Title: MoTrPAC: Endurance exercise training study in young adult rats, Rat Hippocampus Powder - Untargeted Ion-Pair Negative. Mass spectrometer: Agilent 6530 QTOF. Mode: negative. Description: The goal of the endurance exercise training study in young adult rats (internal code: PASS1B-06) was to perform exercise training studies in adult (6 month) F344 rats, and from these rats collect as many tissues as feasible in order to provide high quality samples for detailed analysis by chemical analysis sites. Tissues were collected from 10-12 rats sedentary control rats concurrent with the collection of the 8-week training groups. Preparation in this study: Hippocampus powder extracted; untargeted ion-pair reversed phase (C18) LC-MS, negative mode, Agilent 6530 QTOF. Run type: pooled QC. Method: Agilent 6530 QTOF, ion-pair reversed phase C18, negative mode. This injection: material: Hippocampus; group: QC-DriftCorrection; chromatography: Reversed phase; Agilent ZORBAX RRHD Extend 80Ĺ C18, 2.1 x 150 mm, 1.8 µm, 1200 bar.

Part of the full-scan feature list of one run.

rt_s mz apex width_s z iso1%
68 634.938 4.9e3 7 - -
68 732.923 4.9e3 8 - -
68 1016.948 4.7e3 8 1 70
69 1107.008 6.5e3 9 1 46
69 667.022 6.0e3 8 - -
69 846.016 5.4e3 8 - -
73 145.062 2.9e4 3 - -
74 402.165 1.8e4 4 1 19
74 214.049 1.2e4 4 - -
74 471.151 6.2e3 3 - -
74 659.267 5.9e3 3 - -
75 381.110 4.7e4 5 1 13
75 756.153 3.7e4 3 - -
75 758.151 1.1e4 3 - -
75 721.180 1.1e4 4 - -
76 499.052 4.1e4 4 1 15
76 631.139 3.8e4 5 - -
76 881.167 3.2e4 4 - -
76 749.081 3.1e4 4 - -
76 1006.182 2.7e4 3 - -
76 624.066 2.3e4 4 - -
76 506.124 1.7e4 4 - -
76 589.093 1.2e4 4 - -
76 751.079 1.0e4 3 - -
76 633.137 7.3e3 4 - -
77 249.022 7.8e4 6 1 8
77 630.121 3.9e4 4 - -
77 505.106 3.7e4 5 - -
77 637.191 2.4e4 4 - -
77 755.135 2.0e4 3 - -
77 762.207 1.9e4 4 - -
77 761.190 1.7e4 3 - -
77 893.273 1.5e4 3 - -
77 1017.273 7.9e3 3 - -
77 720.162 6.8e3 4 - -
77 1148.342 6.8e3 3 1 73
77 1142.286 5.8e3 3 - -
77 595.148 5.6e3 3 - -
78 636.176 3.5e4 4 - -
78 511.161 2.7e4 6 1 24
78 892.259 2.0e4 4 - -
78 905.384 1.9e4 4 1 46
78 898.315 1.8e4 4 1 47
78 1160.453 1.4e4 4 1 58
78 767.245 1.4e4 3 - -
78 768.261 1.3e4 4 - -
78 643.249 1.1e4 5 1 31
78 380.092 1.0e4 5 - -
78 79.958 8.4e3 8 - -
78 1154.398 7.9e3 3 - -
78 1023.329 7.6e3 3 - -
78 339.064 4.9e3 6 - -
79 124.008 8.1e4 9 1 3
79 517.216 2.3e4 5 - -
79 773.300 2.1e4 5 1 31
79 904.369 1.7e4 5 - -
79 1166.507 1.3e4 5 1 52
79 255.077 1.2e4 5 - -
79 649.297 1.2e4 5 1 29
79 387.164 1.1e4 7 - -
79 642.231 8.2e3 5 - -
79 1035.439 8.0e3 5 1 52
79 1029.384 5.4e3 4 1 76
79 518.226 5.1e3 6 - -
80 779.354 1.4e5 5 1 31
80 1172.562 5.9e4 5 1 54
80 648.285 3.5e4 5 - -
80 386.146 2.7e4 5 - -
80 1178.616 2.2e4 4 1 54
80 654.340 2.0e4 4 1 29
80 785.409 1.9e4 4 1 34
80 392.201 1.9e4 4 1 18
80 130.063 1.4e4 6 1 9
80 910.423 1.3e4 5 1 59
80 523.271 1.0e4 4 1 23
80 88.041 8.9e3 5 - -
80 261.132 8.5e3 5 - -
80 916.477 7.0e3 4 1 54
81 851.401 9.8e3 4 - -
81 595.316 5.9e3 4 - -
84 265.027 6.6e3 3 - -
84 448.094 5.4e3 4 - -
84 307.074 5.0e3 4 - -
84 716.286 4.7e3 6 - -
85 140.012 9.6e3 16 - -
85 585.217 8.6e3 4 1 26
85 323.078 8.0e3 14 - -
85 726.236 6.0e3 5 1 30
86 281.031 1.7e4 14 - -
86 464.097 1.3e4 13 1 14
86 736.185 8.4e3 5 1 25
86 595.167 6.1e3 5 1 20
91 788.182 5.2e3 11 1 35
93 605.116 1.2e4 15 1 18
93 887.155 6.7e3 11 1 25
93 909.136 5.9e3 11 1 20
93 1028.173 5.5e3 12 1 31
94 768.117 5.6e3 12 1 23
94 444.032 5.4e3 16 - -
95 845.108 5.3e3 12 1 22
132 151.026 1.5e4 14 - -
142 380.177 6.9e3 8 - -
142 436.243 6.1e3 6 1 17
142 283.164 6.0e3 7 1 20
142 430.224 5.4e3 7 - -
142 561.170 4.7e3 9 1 40
143 243.063 2.8e4 11 1 13
143 374.157 2.5e4 9 1 19
143 396.139 1.2e4 11 1 23
143 549.216 4.9e3 9 1 34
146 487.132 2.4e4 11 1 23
148 116.929 9.4e3 56 - -
218 366.999 5.7e3 8 1 23
219 132.924 7.9e3 16 - -
219 201.981 5.2e3 16 - -
219 414.127 5.1e3 17 1 28
220 245.971 1.8e4 20 1 25
220 99.926 5.9e3 15 - -
222 215.961 1.0e4 17 1 19
222 331.046 6.1e3 22 1 13
223 102.056 8.9e3 9 1 10
223 115.921 7.6e3 15 - -
224 146.046 5.5e4 10 1 7
225 183.971 2.1e4 18 - -
255 132.031 5.1e3 12 - -
256 143.976 5.7e3 11 - -
257 115.921 1.5e4 9 - -
257 231.956 8.6e3 11 1 19
257 132.924 7.6e3 9 - -
257 99.926 7.5e3 9 - -
260 980.017 3.4e5 4 1 23
260 1037.931 3.4e4 3 1 31
260 1053.031 1.5e4 4 - -
260 1079.941 1.1e4 3 - -
260 1051.945 1.1e4 3 - -
260 966.001 4.8e3 4 - -
280 116.929 6.2e3 40 - -
291 487.100 1.2e4 13 1 21
292 547.121 1.4e4 13 1 25
292 428.027 4.7e3 13 - -
294 605.036 5.7e3 13 1 33
303 158.939 5.9e3 55 - -
313 445.053 1.3e4 12 1 22
333 273.038 3.2e4 6 1 10
340 173.009 6.0e3 10 - -
341 440.106 3.9e4 9 1 19
341 175.025 1.7e4 8 1 8
342 533.186 2.1e4 7 1 27
342 134.047 1.2e4 6 1 11
342 586.098 1.1e4 7 - -
342 587.103 7.9e3 7 1 24
342 1087.324 5.4e3 7 1 54
343 511.028 5.7e3 10 1 29
344 493.018 7.1e3 10 1 30
344 380.030 5.6e3 9 - -
352 209.031 4.7e3 8 - -
353 308.099 2.0e4 6 1 14
353 500.126 1.7e4 5 1 20
353 617.206 1.7e4 4 1 29
353 191.020 8.6e3 9 1 10
353 518.136 5.2e3 5 1 19
353 639.188 5.0e3 4 1 28
354 554.149 1.8e4 5 - -
354 245.043 1.4e4 5 - -
355 298.024 5.4e3 7 - -
356 406.076 1.0e4 4 1 12
356 582.068 8.5e3 5 1 14
357 560.141 5.6e3 6 1 24
357 639.766 5.1e3 5 - -
358 194.947 5.9e4 5 - -
358 96.970 3.6e4 5 - -
358 292.924 2.6e4 6 - -
358 176.936 2.2e4 5 - -
358 390.901 2.0e4 6 - -
358 488.878 1.3e4 5 - -
358 78.960 1.1e4 6 - -
358 586.855 6.8e3 5 - -
363 955.972 1.0e4 25 - -
364 744.760 5.8e3 10 - -
371 134.895 1.3e4 19 - -
373 639.011 6.2e3 13 - -
373 136.892 5.5e3 18 - -
374 519.052 2.4e4 11 1 16
374 801.064 7.2e3 12 1 28
389 1010.027 8.5e3 16 1 26
395 89.025 4.9e3 11 - -
402 431.036 5.0e3 7 - -
403 343.021 4.0e4 7 1 8
403 709.030 1.4e4 6 1 19
403 903.024 1.1e4 6 1 20
403 365.002 9.7e3 8 1 10
403 515.033 6.6e3 7 - -
403 558.999 6.0e3 8 - -
403 625.032 5.9e3 7 1 16
404 537.016 2.8e4 7 1 12
404 171.007 1.6e4 9 1 7
404 731.012 1.0e4 7 1 18
404 1097.019 6.3e3 6 1 22
404 828.989 6.0e3 7 1 16
404 462.979 5.0e3 9 - -
404 1091.005 4.8e3 6 1 60
405 634.992 4.9e3 7 - -
411 651.006 1.8e4 6 - -
411 733.002 1.2e4 5 - -
411 980.017 1.1e4 83 1 53
411 822.991 9.6e3 5 - -
411 1000.990 8.2e3 5 - -
411 926.965 6.8e3 6 - -
412 613.063 2.3e5 5 - -
412 636.043 5.3e4 4 - -
412 964.052 2.2e4 4 1 42
412 958.037 1.8e4 5 1 38
412 1062.014 6.1e3 5 - -
415 418.069 1.2e4 8 - -
415 607.133 8.4e3 6 1 21
415 941.129 5.0e3 6 - -
416 440.051 1.7e4 10 1 18
416 763.100 1.1e4 6 1 24
416 769.117 1.1e4 8 1 34
416 426.035 4.9e3 10 - -
417 881.110 6.1e3 7 1 33
417 897.075 4.9e3 7 1 26
421 536.096 1.5e4 7 1 19
421 462.033 4.8e3 12 1 22
422 558.078 4.7e3 7 1 21
429 796.076 1.5e4 9 1 28
429 969.185 5.6e3 10 1 32
430 774.095 6.7e4 8 1 28
430 892.121 1.2e4 8 1 32
430 834.116 9.0e3 9 1 40
430 562.036 7.1e3 12 - -
430 698.079 4.9e3 9 1 25
431 662.103 3.6e5 8 1 26
431 540.054 2.0e5 8 1 19
431 760.078 3.9e4 10 1 25
431 762.029 9.0e3 8 1 38
431 963.158 5.3e3 7 1 37
432 993.657 5.0e4 6 2 88
432 1004.648 1.2e4 8 2 79
432 932.632 4.9e3 7 2 64
433 744.105 2.3e4 11 1 31
433 684.084 1.8e4 12 1 26
433 782.060 5.0e3 15 1 39
434 644.039 5.9e3 10 - -
436 725.097 8.7e3 13 1 31
437 985.153 3.3e4 8 1 36
437 922.132 1.7e4 8 1 29
437 322.045 4.7e3 8 - -
438 1007.135 1.4e4 8 1 39
439 944.113 6.3e3 9 1 34
439 582.075 5.9e3 7 1 20
444 146.966 9.8e3 11 - -
459 130.945 4.8e3 14 - -
464 519.052 9.5e3 7 1 9
464 259.023 6.2e3 8 - -
471 493.027 2.2e4 7 1 16
471 583.058 1.7e4 8 1 17
472 323.029 1.6e4 7 1 14
472 515.008 6.9e3 8 1 15
472 839.043 6.5e3 7 1 26
472 861.025 5.1e3 7 1 34
473 647.064 1.2e5 6 1 24
473 669.046 2.0e4 6 1 24
473 971.099 1.4e4 6 1 33
473 993.081 1.2e4 6 1 39
473 1015.063 8.7e3 6 1 30
474 982.991 8.3e3 11 1 33
474 408.006 5.7e3 6 1 18
478 708.019 4.7e3 6 1 30
479 671.029 3.0e4 6 1 23
479 492.992 5.1e3 6 - -
480 686.038 3.1e4 6 1 25
480 1058.070 1.8e4 5 1 36
480 1080.050 1.3e4 6 1 42
480 1102.031 6.6e3 6 1 55
480 532.011 5.4e3 6 1 23
480 607.027 4.7e3 6 - -
481 710.048 1.3e5 5 1 25
481 1073.080 4.6e4 5 1 42
481 695.038 3.6e4 5 1 29
481 1095.061 2.8e4 5 1 45
481 1117.040 1.5e4 5 - -
481 732.028 1.4e4 6 - -
481 347.015 1.3e4 5 1 15
482 725.058 1.2e5 4 1 26
482 1088.090 3.8e4 4 1 39
485 832.068 9.5e3 5 1 29
488 146.966 9.2e3 20 - -
502 61.989 4.7e3 14 - -
508 1169.121 6.3e3 4 1 42
509 731.077 5.7e3 14 - -
510 1086.150 5.2e3 12 - -
510 1096.103 5.0e3 11 1 37
511 346.056 1.8e5 11 1 13
511 708.138 1.1e4 9 - -
511 1055.200 7.7e3 9 - -
511 791.087 5.9e3 11 - -
512 693.120 1.8e6 9 1 26
512 1040.184 7.8e5 8 1 42
512 565.167 2.9e4 8 1 26
512 587.148 5.1e3 7 1 32
513 445.981 2.0e4 10 1 29
513 59.959 8.2e3 6 - -
514 1062.666 9.4e3 10 1 25
515 1062.164 1.5e5 11 1 40
515 715.101 9.0e4 13 1 27
515 1078.135 1.2e4 13 1 48
515 409.052 7.6e3 11 1 19
515 1073.155 7.2e3 11 2 76
516 1084.146 4.1e4 13 1 42
516 428.059 2.2e4 15 - -
516 737.082 7.9e3 14 - -
516 444.029 6.6e3 12 1 18
517 431.034 1.8e4 16 1 13
517 800.078 9.6e3 11 1 35
517 546.064 6.8e3 6 - -
517 1100.118 6.2e3 14 - -
517 450.041 5.5e3 16 - -
518 1169.122 6.0e3 9 1 49
519 510.061 6.0e3 16 1 27
521 146.966 9.3e3 21 - -
521 61.989 5.4e3 13 - -
538 955.973 5.4e3 3 - -
539 982.991 3.1e5 4 1 21
539 980.016 2.3e5 4 1 22
539 1051.945 1.1e4 4 1 40
539 1002.171 5.4e3 4 1 31
540 633.127 8.1e4 12 1 29
540 655.108 1.7e4 4 1 24
540 958.208 1.4e4 12 1 45
540 940.197 7.5e3 6 1 34
540 649.097 7.2e3 13 1 33
541 711.070 6.6e3 12 1 37
543 611.146 1.1e6 9 1 29
547 554.124 5.6e3 7 1 32
550 1038.021 5.2e3 7 1 36
551 146.966 5.4e3 7 - -
552 822.180 2.3e4 6 1 30
552 844.161 1.0e4 7 1 34
553 1055.197 7.8e3 6 1 44
553 1033.215 7.3e3 5 1 38
553 536.069 7.3e3 8 1 19
554 632.100 8.6e3 5 - -
554 843.136 7.2e3 5 - -
554 1076.152 5.0e3 5 - -
554 421.064 4.9e3 5 - -
555 865.117 7.2e3 5 - -
555 654.082 6.9e3 5 - -
556 1057.194 5.9e3 6 1 41
557 846.157 1.1e4 4 1 35
557 824.178 7.5e3 8 1 29
558 613.140 1.2e5 6 1 24
558 837.087 1.1e4 4 1 28
558 815.105 8.1e3 5 1 33
558 698.118 7.0e3 5 1 25
558 635.122 6.8e3 5 1 25
559 604.070 9.2e4 5 1 23
559 626.052 8.8e3 5 1 20
559 798.065 8.6e3 4 1 33
559 605.339 5.4e3 5 - -
560 587.030 2.0e4 9 1 20
560 1192.104 1.0e4 5 1 42
560 599.193 6.8e3 6 1 26
561 565.048 2.3e5 8 1 19
561 1170.123 1.7e4 6 1 45
561 1153.083 1.2e4 5 1 32
562 1172.128 5.3e4 5 1 37
562 1131.102 2.5e4 5 1 44
563 1194.110 1.9e4 6 1 40
563 784.059 9.3e3 9 1 26
563 705.999 5.6e3 4 - -
564 606.075 4.8e5 7 1 21
564 628.056 2.0e4 11 1 24
564 762.078 1.5e4 8 1 24
564 801.099 5.4e3 7 1 27
565 803.104 3.4e4 7 1 29
566 825.086 1.6e4 9 1 31
566 535.038 5.2e3 7 1 18
566 1022.111 5.0e3 13 - -
572 371.071 6.4e4 10 1 15
572 568.101 4.2e4 7 1 23
572 787.112 2.0e4 6 1 27
572 590.082 1.6e4 7 1 21
572 765.131 1.4e4 6 1 36
572 393.053 1.0e4 7 1 17
572 562.084 9.9e3 12 - -
572 785.105 9.7e3 6 1 43
572 1006.124 8.4e3 6 1 34
572 584.070 6.2e3 9 1 27
572 781.098 5.8e3 7 - -
572 807.087 5.4e3 6 1 25
573 588.075 2.3e4 8 1 23
573 809.094 7.8e3 6 1 31
573 984.142 5.8e3 5 1 29
574 174.041 2.5e4 11 1 11
577 755.094 6.3e3 5 1 25
577 777.076 5.2e3 5 1 29
578 1161.100 7.1e3 6 1 42
579 558.065 1.4e5 7 1 21
579 1139.117 1.3e4 5 1 44
